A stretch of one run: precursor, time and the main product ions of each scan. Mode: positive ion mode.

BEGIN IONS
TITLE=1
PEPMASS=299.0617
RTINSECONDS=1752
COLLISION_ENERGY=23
225.127 59
252.115 44
299.063 100
END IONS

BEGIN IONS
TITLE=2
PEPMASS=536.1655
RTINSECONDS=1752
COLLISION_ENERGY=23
72.047 18
152.070 21
158.852 18
165.945 18
168.856 18
227.169 19
281.051 22
299.062 100
359.029 22
362.883 19
415.038 27
END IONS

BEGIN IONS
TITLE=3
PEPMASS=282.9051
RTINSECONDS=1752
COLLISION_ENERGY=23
52.971 46
92.878 54
98.078 49
137.859 55
202.066 100
END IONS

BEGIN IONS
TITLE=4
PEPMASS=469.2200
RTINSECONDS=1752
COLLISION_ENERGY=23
95.950 29
121.836 26
136.851 33
142.868 27
196.231 29
223.215 22
317.935 29
337.786 28
351.752 26
397.852 26
469.219 100
END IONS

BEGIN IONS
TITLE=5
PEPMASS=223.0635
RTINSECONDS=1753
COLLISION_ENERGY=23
50.808 13
60.658 13
73.842 14
98.752 11
118.498 11
153.438 13
191.407 15
191.418 12
223.063 100
END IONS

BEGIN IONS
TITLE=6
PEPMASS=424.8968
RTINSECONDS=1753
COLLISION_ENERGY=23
116.009 100
190.216 99
245.925 100
294.018 79
END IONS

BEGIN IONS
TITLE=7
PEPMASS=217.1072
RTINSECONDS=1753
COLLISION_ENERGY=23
48.955 19
50.069 21
54.894 19
64.927 18
66.087 19
155.070 27
217.106 100
END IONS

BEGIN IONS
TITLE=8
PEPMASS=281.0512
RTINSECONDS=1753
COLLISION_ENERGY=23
60.065 49
78.982 60
103.893 53
165.797 58
166.067 50
168.109 51
281.051 100
END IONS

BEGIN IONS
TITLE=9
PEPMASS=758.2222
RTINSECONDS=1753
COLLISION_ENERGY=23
107.967 7
149.045 8
167.055 9
221.085 8
225.043 9
239.096 18
281.051 28
299.062 100
355.070 36
359.028 38
415.036 31
429.090 45
503.106 37
758.220 9
END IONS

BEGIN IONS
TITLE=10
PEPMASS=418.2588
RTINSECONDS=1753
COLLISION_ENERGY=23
50.075 88
85.077 99
174.183 70
268.795 100
339.384 83
END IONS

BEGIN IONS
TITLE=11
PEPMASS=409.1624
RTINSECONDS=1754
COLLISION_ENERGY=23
103.067 27
138.061 30
162.997 33
172.961 32
202.066 71
247.783 28
308.807 53
318.794 35
331.704 34
372.236 29
409.162 100
END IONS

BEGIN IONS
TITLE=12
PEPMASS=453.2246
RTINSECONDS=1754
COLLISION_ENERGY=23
94.949 28
105.131 27
107.907 29
176.942 30
209.161 33
231.197 27
296.364 33
316.816 31
372.799 36
453.223 100
END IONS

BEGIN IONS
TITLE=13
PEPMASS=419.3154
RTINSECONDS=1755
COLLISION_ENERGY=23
50.053 68
66.892 76
87.982 69
114.936 67
120.962 72
292.283 70
350.894 100
END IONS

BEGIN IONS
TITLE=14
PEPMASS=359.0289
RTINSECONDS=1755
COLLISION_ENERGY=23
53.182 51
63.833 50
69.475 61
80.389 57
98.526 57
106.768 52
127.405 50
202.089 100
296.063 51
END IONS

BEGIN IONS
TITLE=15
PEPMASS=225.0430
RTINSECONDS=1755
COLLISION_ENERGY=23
60.061 38
68.070 36
109.982 42
134.113 39
199.178 37
211.229 41
225.043 100
END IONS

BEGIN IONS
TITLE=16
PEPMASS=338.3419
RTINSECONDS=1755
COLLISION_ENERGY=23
184.791 25
258.240 33
260.797 29
309.371 30
338.343 100
END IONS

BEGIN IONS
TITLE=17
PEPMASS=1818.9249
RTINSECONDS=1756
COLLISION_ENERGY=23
294.505 86
458.902 100
680.262 87
839.846 96
END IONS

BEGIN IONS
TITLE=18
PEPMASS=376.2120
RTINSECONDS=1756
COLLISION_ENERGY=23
54.964 73
193.838 88
198.924 94
211.840 90
231.185 82
293.860 85
309.929 100
END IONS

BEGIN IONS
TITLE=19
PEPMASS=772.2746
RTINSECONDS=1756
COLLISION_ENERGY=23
83.991 95
148.028 86
280.744 88
594.357 89
772.264 100
END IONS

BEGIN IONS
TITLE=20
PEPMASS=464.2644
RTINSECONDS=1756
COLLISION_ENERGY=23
56.213 83
59.491 84
61.844 90
64.633 89
69.302 87
77.186 83
86.107 86
92.524 90
107.656 100
112.393 91
129.856 85
END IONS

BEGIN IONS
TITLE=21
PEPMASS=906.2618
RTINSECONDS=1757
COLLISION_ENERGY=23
107.967 64
117.960 35
164.094 39
355.070 70
429.090 100
527.836 47
END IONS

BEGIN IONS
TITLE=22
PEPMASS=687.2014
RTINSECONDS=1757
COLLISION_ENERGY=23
80.948 36
88.978 32
106.940 26
249.876 27
279.348 26
356.071 62
357.068 31
360.029 37
429.090 38
430.090 53
431.088 100
432.088 94
528.136 33
END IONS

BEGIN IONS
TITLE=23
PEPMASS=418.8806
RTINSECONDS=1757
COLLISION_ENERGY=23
55.902 69
57.981 70
58.820 72
85.533 75
86.537 92
95.198 100
204.716 72
END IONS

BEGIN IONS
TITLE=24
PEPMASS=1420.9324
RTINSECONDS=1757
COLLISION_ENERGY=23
148.003 93
270.766 81
290.019 100
1150.921 89
END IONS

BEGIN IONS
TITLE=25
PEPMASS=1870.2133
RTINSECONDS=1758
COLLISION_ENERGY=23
151.278 100
184.254 92
223.991 97
241.573 83
297.615 88
416.940 86
486.512 92
501.235 78
628.921 87
848.190 87
1291.631 89
END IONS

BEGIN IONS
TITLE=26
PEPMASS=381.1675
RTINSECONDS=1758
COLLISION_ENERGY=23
81.919 6
161.175 7
316.745 6
354.020 6
381.167 100
END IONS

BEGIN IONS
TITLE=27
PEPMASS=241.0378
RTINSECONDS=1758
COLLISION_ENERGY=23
52.039 100
74.987 87
82.915 82
103.976 82
120.025 83
END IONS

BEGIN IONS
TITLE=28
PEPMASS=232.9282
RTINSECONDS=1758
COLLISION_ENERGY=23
50.783 88
51.568 98
60.610 90
70.149 100
70.476 84
75.648 96
77.604 87
81.606 87
100.162 88
100.784 98
121.233 86
216.000 93
END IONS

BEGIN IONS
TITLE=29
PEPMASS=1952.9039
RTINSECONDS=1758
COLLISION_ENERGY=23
156.894 60
179.749 56
198.170 54
202.066 100
204.290 51
254.875 49
269.413 52
394.461 68
454.257 55
534.154 56
743.895 55
END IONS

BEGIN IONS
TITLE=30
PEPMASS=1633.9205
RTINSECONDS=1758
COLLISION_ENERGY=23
172.198 78
180.630 80
186.879 76
189.092 90
209.298 91
213.610 83
344.820 77
398.822 92
408.628 91
426.443 78
670.870 92
1402.577 100
END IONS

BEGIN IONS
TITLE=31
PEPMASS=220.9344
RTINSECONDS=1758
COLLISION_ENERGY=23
52.106 21
61.350 21
75.192 19
76.674 22
86.334 19
90.977 100
93.349 23
141.818 23
215.431 19
END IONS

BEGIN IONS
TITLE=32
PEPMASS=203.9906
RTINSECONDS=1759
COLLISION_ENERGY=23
86.072 15
176.035 18
203.990 100
END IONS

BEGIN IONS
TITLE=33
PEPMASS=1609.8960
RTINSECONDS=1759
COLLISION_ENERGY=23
174.931 88
220.534 88
225.051 89
295.921 83
323.973 85
384.211 87
493.775 86
730.673 100
775.737 88
1285.770 92
END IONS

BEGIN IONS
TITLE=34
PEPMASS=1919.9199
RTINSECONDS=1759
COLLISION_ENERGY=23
167.437 87
287.402 84
357.511 100
460.732 85
468.956 72
601.849 83
970.595 94
1088.386 91
1436.594 98
1620.274 98
END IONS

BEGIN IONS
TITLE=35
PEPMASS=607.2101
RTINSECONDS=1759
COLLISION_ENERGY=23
103.894 100
106.990 67
148.165 80
282.980 71
312.034 72
367.900 78
END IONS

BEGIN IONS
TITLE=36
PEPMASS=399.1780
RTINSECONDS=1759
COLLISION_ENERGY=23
61.943 3
67.017 3
67.094 2
373.395 3
399.178 100
END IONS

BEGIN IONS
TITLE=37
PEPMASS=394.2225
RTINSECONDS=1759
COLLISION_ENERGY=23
74.059 56
184.221 59
199.784 54
202.066 100
361.701 69
END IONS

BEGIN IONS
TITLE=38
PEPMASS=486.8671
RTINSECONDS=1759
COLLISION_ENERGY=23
57.785 87
59.577 90
59.632 81
60.861 99
65.234 83
97.183 85
184.576 93
202.348 92
209.227 85
211.460 90
412.981 100
479.131 96
END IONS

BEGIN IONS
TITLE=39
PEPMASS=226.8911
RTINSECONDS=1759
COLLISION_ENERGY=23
59.536 52
68.756 69
85.197 59
90.977 100
101.596 57
125.637 59
153.114 59
171.616 57
176.235 68
212.497 55
END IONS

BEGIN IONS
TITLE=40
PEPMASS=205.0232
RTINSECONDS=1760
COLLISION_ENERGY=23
88.978 16
112.039 8
205.023 100
END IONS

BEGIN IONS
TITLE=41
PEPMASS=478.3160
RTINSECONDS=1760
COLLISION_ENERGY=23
70.034 88
115.916 83
192.058 74
400.371 100
411.780 85
END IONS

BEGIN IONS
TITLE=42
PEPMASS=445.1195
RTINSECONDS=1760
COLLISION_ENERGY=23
88.978 40
92.916 39
101.027 41
132.018 46
171.049 41
263.794 43
357.390 42
359.028 100
END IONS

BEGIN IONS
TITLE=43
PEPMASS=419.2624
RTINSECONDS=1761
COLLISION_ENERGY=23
75.912 86
120.082 78
282.905 100
286.947 89
END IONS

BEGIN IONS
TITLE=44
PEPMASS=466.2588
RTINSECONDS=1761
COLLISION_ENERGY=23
63.890 78
111.990 79
113.869 83
121.916 80
124.069 88
261.294 100
419.326 91
END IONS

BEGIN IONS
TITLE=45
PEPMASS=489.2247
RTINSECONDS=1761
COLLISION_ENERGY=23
109.937 7
185.812 8
418.994 9
489.225 100
END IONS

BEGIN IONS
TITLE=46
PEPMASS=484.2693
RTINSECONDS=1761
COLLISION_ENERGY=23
56.909 86
64.977 80
72.098 78
82.032 76
94.969 82
116.859 84
121.900 78
133.052 88
193.901 79
476.199 98
484.276 100
END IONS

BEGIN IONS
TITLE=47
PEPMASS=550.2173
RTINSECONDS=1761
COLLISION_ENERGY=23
108.848 93
109.929 86
244.996 100
412.147 99
END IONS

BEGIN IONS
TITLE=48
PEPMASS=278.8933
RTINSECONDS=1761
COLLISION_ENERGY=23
51.068 79
88.978 98
102.941 100
152.093 85
194.230 76
END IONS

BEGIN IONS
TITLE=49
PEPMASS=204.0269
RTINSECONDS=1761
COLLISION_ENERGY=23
62.993 9
179.977 11
204.027 100
END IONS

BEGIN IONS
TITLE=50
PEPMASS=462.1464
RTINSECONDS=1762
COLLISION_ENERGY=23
135.975 93
138.836 90
223.882 100
313.385 92
353.936 96
END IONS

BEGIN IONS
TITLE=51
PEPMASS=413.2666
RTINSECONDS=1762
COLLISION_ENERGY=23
87.112 22
100.918 21
133.177 24
176.954 20
280.705 19
337.114 20
354.366 20
369.791 22
374.985 19
392.438 19
413.267 100
END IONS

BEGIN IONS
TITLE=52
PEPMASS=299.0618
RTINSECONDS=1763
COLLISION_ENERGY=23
123.118 61
268.890 55
280.874 47
299.063 100
END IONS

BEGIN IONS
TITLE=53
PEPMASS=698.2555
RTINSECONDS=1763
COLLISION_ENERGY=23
124.877 49
125.937 52
187.885 44
202.066 70
239.095 93
295.103 100
369.122 78
450.255 48
END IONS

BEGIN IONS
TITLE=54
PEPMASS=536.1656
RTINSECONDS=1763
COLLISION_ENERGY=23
82.024 24
185.851 26
214.894 28
281.049 32
299.063 100
318.253 23
415.036 56
503.105 38
END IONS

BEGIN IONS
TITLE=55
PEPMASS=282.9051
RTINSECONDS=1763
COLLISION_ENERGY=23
57.302 94
60.067 85
62.760 88
66.579 99
82.537 100
89.370 100
104.722 90
123.335 92
135.510 100
155.600 83
280.044 88
END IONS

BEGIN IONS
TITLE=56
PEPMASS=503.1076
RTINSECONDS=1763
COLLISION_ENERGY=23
55.062 19
149.045 36
167.055 23
170.121 16
202.089 33
204.177 17
245.202 16
281.052 34
299.062 100
309.370 17
337.067 18
359.030 27
415.037 41
453.978 19
END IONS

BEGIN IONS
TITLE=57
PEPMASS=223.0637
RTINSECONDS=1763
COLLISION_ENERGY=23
50.939 23
200.142 18
223.064 100
END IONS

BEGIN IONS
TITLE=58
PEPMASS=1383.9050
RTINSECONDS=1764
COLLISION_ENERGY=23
150.937 82
161.805 92
188.966 100
328.255 84
381.740 86
546.361 87
690.759 96
855.149 97
END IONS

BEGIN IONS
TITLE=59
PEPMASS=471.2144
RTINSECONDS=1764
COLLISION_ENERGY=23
85.955 27
87.026 27
110.047 27
318.264 23
361.428 24
471.215 100
END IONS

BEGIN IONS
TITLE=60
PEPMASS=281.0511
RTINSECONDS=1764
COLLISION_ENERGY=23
60.907 41
154.919 37
179.011 44
281.050 100
END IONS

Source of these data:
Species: Homo sapiens
Instrument: Thermo Orbitrap Exploris 240
Sample: treatment: HCMV infection (TB40/E-GFP); strain: HFF-hTERT fibroblasts; time: 72 hours post infection; material: cultured fibroblast cells; sample source: Primary human fibroblast cells (HFF); chromatography: Reversed phase; Phenomenex Kinetex C18 (100 x 2.1mm,2.6um)
Title: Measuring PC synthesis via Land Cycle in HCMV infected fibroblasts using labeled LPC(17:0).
